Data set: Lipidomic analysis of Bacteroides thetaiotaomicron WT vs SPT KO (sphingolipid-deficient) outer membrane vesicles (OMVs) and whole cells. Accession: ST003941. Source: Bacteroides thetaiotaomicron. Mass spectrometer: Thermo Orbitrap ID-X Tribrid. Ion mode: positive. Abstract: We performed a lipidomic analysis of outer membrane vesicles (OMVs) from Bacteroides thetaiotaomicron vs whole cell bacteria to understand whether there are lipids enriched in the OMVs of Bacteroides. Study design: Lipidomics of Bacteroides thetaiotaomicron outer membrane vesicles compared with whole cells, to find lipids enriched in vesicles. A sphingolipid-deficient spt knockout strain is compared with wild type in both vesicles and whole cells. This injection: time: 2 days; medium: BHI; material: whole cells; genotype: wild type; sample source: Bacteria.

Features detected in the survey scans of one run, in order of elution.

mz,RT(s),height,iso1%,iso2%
600.798,682,5.5e4,-,-
787.679,683,7.7e4,74,-
863.535,683,1.0e5,67,-
782.724,683,7.3e4,51,-
1278.922,684,5.2e4,-,-
784.733,685,3.0e5,63,-
1205.909,686,1.6e5,-,-
665.460,686,5.3e4,-,-
1188.882,686,2.6e5,44,-
1210.864,686,9.1e4,-,-
688.768,686,8.1e4,-,-
1290.961,686,5.3e4,76,-
1225.826,686,1.2e5,72,31
1206.912,687,7.9e4,-,-
870.713,687,5.6e4,78,-
1187.879,688,3.4e5,-,-
1204.905,688,2.3e5,-,-
875.668,688,8.8e4,74,-
628.951,688,5.7e4,-,-
1209.861,688,1.1e5,-,-
1217.945,689,2.6e5,40,-
820.740,689,5.3e4,-,-
392.881,689,1.8e5,-,-
1254.889,689,6.5e4,-,-
825.695,689,6.1e4,-,-
627.948,689,1.5e5,85,-
1245.921,689,1.4e5,-,-
613.417,689,5.9e4,-,-
813.695,690,6.7e4,55,-
770.772,690,6.0e4,-,-
756.755,690,7.3e4,-,-
1283.870,690,5.2e4,103,-
1216.942,691,3.3e5,-,-
1246.924,691,1.2e5,-,-
504.838,691,8.2e4,-,-
790.753,691,5.6e4,-,-
785.624,691,5.5e4,-,-
823.579,691,8.1e4,62,-
1238.924,691,7.5e4,82,-
1262.947,691,7.1e4,66,-
